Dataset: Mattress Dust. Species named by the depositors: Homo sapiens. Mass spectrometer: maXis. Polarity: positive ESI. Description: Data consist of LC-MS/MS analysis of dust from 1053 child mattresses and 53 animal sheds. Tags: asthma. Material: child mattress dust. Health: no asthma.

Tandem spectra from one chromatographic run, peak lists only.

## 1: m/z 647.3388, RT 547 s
strong (>30%): 647.3381
weak (<5%): 184.0725 527.3892 528.4065

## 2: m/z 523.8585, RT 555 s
strong (>30%): 133.0865 144.0773 166.0900 177.1164 188.1034 221.1343 289.1595 333.1843 377.2140

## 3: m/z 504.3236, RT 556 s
strong (>30%): 504.3235
medium (5-30%): 133.0894 144.0763 166.0882 333.1919

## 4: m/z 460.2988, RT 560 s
strong (>30%): 460.2994
medium (5-30%): 133.0848 177.1165 289.1649 457.7985

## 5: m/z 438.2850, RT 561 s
strong (>30%): 438.2844
medium (5-30%): 435.7694 436.7841

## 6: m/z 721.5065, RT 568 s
strong (>30%): 721.5053

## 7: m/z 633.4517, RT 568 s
strong (>30%): 633.4530

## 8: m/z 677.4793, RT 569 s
strong (>30%): 677.4800
weak (<5%): 676.9874

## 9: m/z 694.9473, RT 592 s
strong (>30%): 691.4982 694.9445
medium (5-30%): 133.0867 144.0779 166.0909 177.1149 188.0983 221.1399 289.1667 377.2142 692.4925

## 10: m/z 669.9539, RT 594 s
strong (>30%): 133.0859 144.0785 166.0842 177.1143 221.1404 421.2391
medium (5-30%): 300.2227 333.1849

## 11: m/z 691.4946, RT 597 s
strong (>30%): 691.4955
weak (<5%): 133.0876

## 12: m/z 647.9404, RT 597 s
strong (>30%): 133.0854 144.0772 166.0880 177.1124 221.1378

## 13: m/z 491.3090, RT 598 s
strong (>30%): 491.3083
medium (5-30%): 455.3290 456.3322

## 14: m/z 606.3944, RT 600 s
strong (>30%): 603.4416 604.4460 606.3936
weak (<5%): 177.1121 333.1919 439.1480

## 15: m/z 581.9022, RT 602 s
strong (>30%): 133.0877 144.0751 166.0907 177.1116 199.1338 283.2621 311.2954
medium (5-30%): 188.1012 284.2668 333.1907 377.2223 421.2354 499.2620

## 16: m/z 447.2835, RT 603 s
strong (>30%): 447.2825
medium (5-30%): 411.3099
weak (<5%): 403.2577

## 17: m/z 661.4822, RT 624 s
strong (>30%): 661.4820
weak (<5%): 177.1113

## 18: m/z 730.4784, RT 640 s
strong (>30%): 730.4746
medium (5-30%): 133.0856 144.0781 166.0901 210.1208 232.1295 336.7560 499.3586

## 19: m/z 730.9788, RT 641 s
strong (>30%): 730.9805
medium (5-30%): 133.0860 144.0764 166.0912 188.1040

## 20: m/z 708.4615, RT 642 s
strong (>30%): 708.4602
medium (5-30%): 133.0883 177.1124 188.1042 210.1179
weak (<5%): 144.0754 166.0892 333.1937 377.2110 421.2400

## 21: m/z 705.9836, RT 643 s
strong (>30%): 133.0864 144.0761 166.0918 177.1132 421.2399
medium (5-30%): 102.0686 131.0677 188.1034 210.1139 221.1360 265.1691 377.2120 471.3311 485.3348

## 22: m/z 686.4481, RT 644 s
strong (>30%): 686.4482
medium (5-30%): 133.0875 144.0766
weak (<5%): 166.0920 177.1117 210.1228 221.1399 377.2166 421.2386

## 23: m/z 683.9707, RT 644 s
strong (>30%): 133.0882 144.0760 166.0889 175.0929 177.1135 188.1037 210.1128 221.1362 377.2104
medium (5-30%): 117.0906 232.1284 265.1611 333.1942 472.3340 595.3231 657.3594

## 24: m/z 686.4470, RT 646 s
strong (>30%): 686.4462
medium (5-30%): 144.0768 166.0902 177.1146 188.1043 221.1400 232.1339
weak (<5%): 133.0849 289.1533 314.2363

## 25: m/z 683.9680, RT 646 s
strong (>30%): 133.0882 144.0753 166.0879 177.1128 188.1011 210.1181 221.1383 377.2090

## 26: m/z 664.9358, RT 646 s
strong (>30%): 664.9339
medium (5-30%): 166.0914
weak (<5%): 117.0923 133.0855 144.0779 177.1130 188.1003 331.1764 377.2070 421.2428

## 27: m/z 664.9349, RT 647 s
strong (>30%): 664.9332
medium (5-30%): 133.0847 166.0889 177.1134
weak (<5%): 188.1016 199.0939 377.2168 419.2169 421.2359 657.3642

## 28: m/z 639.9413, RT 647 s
strong (>30%): 133.0864 144.0744 166.0912 177.1131 188.1021 221.1397 309.1918 333.1847 377.2099 421.2346

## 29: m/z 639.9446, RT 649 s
strong (>30%): 133.0862 144.0762 166.0905 177.1126 188.1032 377.2138 421.2398
medium (5-30%): 155.1816 210.1153 333.1911 375.1928 413.2867 595.3314

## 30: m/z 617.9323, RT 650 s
strong (>30%): 133.0870 144.0783 166.0893 177.1145 221.1412 254.1382 377.2209 421.2320 613.3367 615.4418
medium (5-30%): 102.0731 117.0928 155.0992 175.1025 178.1157 188.1028 222.1391 289.1617 333.1875 375.1991 443.2866 463.2472 525.2761

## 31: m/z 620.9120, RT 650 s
strong (>30%): 620.9103
medium (5-30%): 133.0869 177.1122
weak (<5%): 144.0771 166.0928 188.1025 210.1168 221.1377 333.1826 377.2192 419.2310 523.2720

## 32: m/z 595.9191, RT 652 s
strong (>30%): 102.0708 133.0872 144.0777 166.0899 177.1136 210.1139 569.3193
medium (5-30%): 419.2292 513.3641

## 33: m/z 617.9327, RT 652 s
strong (>30%): 133.0875 144.0787 166.0901 177.1102 188.1032 221.1402 305.1459 333.1803 377.2177 615.4460

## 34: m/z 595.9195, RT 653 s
strong (>30%): 133.0882 144.0756 166.0903 177.1129 221.1396
medium (5-30%): 178.1132 377.2112 421.2404

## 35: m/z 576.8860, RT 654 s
strong (>30%): 576.8860
medium (5-30%): 133.0873 144.0779 177.1117 421.2335 525.2845

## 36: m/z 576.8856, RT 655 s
strong (>30%): 576.8829
medium (5-30%): 133.0883 144.0760 177.1102 333.1900 419.2249

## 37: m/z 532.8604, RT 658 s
strong (>30%): 532.8582
medium (5-30%): 133.0876 144.0778 166.0902 177.1100 289.1634 377.2142

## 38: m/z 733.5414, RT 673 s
strong (>30%): 733.5419

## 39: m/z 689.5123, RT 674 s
strong (>30%): 689.5164

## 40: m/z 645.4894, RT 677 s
strong (>30%): 645.4899

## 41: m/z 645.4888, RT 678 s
strong (>30%): 645.4880
weak (<5%): 177.1120

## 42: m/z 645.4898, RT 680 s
strong (>30%): 645.4880
weak (<5%): 643.4750
